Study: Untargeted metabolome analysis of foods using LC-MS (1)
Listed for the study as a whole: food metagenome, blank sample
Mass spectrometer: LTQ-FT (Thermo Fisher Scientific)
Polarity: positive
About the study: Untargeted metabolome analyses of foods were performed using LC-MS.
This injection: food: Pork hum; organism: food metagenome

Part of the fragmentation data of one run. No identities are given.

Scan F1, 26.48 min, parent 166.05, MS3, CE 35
**big peaks [25-100%]** 119.97
**mid-size peaks [5-25%]** 148.97
**small peaks [0-5%]** 147.77

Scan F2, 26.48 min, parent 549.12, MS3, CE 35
**big peaks [25-100%]** 340.12,384.02,294.00
**mid-size peaks [5-25%]** 220.75,174.86,273.26,433.76,503.48
**small peaks [0-5%]** 263.35

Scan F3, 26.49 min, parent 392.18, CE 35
**big peaks [25-100%]** 227.05,166.00
**mid-size peaks [5-25%]** 120.04
**small peaks [0-5%]** 209.15

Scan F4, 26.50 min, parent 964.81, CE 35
**big peaks [25-100%]** 799.18,755.91,841.33,381.91,888.95,735.09,698.64,711.14
**mid-size peaks [5-25%]** 948.01,945.93,898.69,739.72,922.44,959.94

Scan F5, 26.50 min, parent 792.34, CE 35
**big peaks [25-100%]** 660.30,642.37,531.21,513.12
**mid-size peaks [5-25%]** 775.41,774.31,643.25,625.32,757.39,495.21,627.12,496.32,624.29
**small peaks [0-5%]** 738.77

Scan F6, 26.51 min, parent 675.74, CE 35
**big peaks [25-100%]** 542.24,657.62,529.42,666.72,661.55,525.33,658.33,627.98,425.18,510.98
**mid-size peaks [5-25%]** 341.46,328.23,610.38,543.37

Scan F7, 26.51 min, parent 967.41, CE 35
**big peaks [25-100%]** 801.98,852.76
**mid-size peaks [5-25%]** 671.47,950.00,850.63

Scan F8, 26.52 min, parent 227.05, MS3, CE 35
**big peaks [25-100%]** 209.07
**mid-size peaks [5-25%]** 116.01,181.01
**small peaks [0-5%]** 199.20

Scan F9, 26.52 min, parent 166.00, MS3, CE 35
**big peaks [25-100%]** 120.00
**mid-size peaks [5-25%]** 149.04
**small peaks [0-5%]** 147.56

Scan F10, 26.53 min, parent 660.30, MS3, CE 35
**big peaks [25-100%]** 642.39,443.36
**mid-size peaks [5-25%]** 643.25,441.90,546.67,542.37,528.37,545.35,346.12,607.03
**small peaks [0-5%]** 245.25,426.18

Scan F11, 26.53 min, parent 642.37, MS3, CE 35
**big peaks [25-100%]** 597.50,624.42,625.53
**mid-size peaks [5-25%]** 294.90,400.24

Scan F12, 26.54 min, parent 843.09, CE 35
**big peaks [25-100%]** 825.09,832.11,810.72,776.45,768.16,718.38,717.04,750.24,677.17,705.33,670.97
**mid-size peaks [5-25%]** 618.40,694.03,806.90

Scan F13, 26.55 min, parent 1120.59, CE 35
**big peaks [25-100%]** 990.32,486.93,1101.76

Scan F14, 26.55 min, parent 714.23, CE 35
**big peaks [25-100%]** 549.07
**mid-size peaks [5-25%]** 557.47,384.25,369.08,644.26,497.33,552.00,568.37,696.53
**small peaks [0-5%]** 357.32,508.26,578.84,650.80,674.33

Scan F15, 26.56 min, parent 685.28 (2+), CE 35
**big peaks [25-100%]** 520.19
**mid-size peaks [5-25%]** 394.24,765.86
**small peaks [0-5%]** 793.13,620.85,576.47,570.64,913.78,639.06,599.31,639.73,538.25,602.34,340.69

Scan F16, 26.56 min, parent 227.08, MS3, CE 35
**big peaks [25-100%]** 209.10
**mid-size peaks [5-25%]** 116.01,181.14
**small peaks [0-5%]** 180.49,183.13

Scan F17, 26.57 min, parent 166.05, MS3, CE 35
**big peaks [25-100%]** 119.95
**mid-size peaks [5-25%]** 148.98
**small peaks [0-5%]** 147.90

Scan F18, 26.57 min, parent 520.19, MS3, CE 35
**big peaks [25-100%]** 355.21,474.24,373.15
**mid-size peaks [5-25%]** 502.74
**small peaks [0-5%]** 422.23,447.12,458.19,484.12,440.11,337.22,457.13,311.14,490.28,316.98

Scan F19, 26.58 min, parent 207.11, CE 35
**big peaks [25-100%]** 151.01,132.96,144.93,189.20,178.78
**mid-size peaks [5-25%]** 88.98,128.93,160.86,135.18
**small peaks [0-5%]** 100.73,106.83,99.00,164.08,165.88

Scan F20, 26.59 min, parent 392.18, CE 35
**big peaks [25-100%]** 227.11,166.04
**mid-size peaks [5-25%]** 119.98
**small peaks [0-5%]** 209.10,148.97,244.92,279.12,373.60,374.30

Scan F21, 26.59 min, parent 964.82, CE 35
**big peaks [25-100%]** 947.85,361.03,874.72
**mid-size peaks [5-25%]** 322.98,873.24,834.54,569.55

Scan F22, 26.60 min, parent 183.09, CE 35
**big peaks [25-100%]** 164.98,146.92
**mid-size peaks [5-25%]** 128.99,141.91
**small peaks [0-5%]** 68.91,110.99

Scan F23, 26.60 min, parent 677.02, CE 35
**big peaks [25-100%]** 526.19,659.98,626.94,543.22,474.10,632.17,524.80,609.65,572.30,544.44,498.46,527.47,658.43,511.74

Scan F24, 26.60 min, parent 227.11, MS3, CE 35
**big peaks [25-100%]** 209.09
**mid-size peaks [5-25%]** 181.02,116.03

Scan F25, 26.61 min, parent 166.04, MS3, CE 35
**big peaks [25-100%]** 120.07
**mid-size peaks [5-25%]** 149.02

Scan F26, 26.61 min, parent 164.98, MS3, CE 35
**big peaks [25-100%]** 146.91
**mid-size peaks [5-25%]** 128.92,111.17
**small peaks [0-5%]** 143.97

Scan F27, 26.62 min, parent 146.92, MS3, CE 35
**big peaks [25-100%]** 68.96
**mid-size peaks [5-25%]** 100.86,110.83

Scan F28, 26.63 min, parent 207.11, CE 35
**big peaks [25-100%]** 150.96
**mid-size peaks [5-25%]** 145.21,132.86,188.91,150.34,178.91,94.98,89.06
**small peaks [0-5%]** 174.69

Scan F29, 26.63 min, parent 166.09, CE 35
**big peaks [25-100%]** 121.02
**mid-size peaks [5-25%]** 120.03,149.97
**small peaks [0-5%]** 148.84

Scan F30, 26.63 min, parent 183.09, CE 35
**big peaks [25-100%]** 164.91,146.84
**mid-size peaks [5-25%]** 128.88,141.92
**small peaks [0-5%]** 110.95,68.92
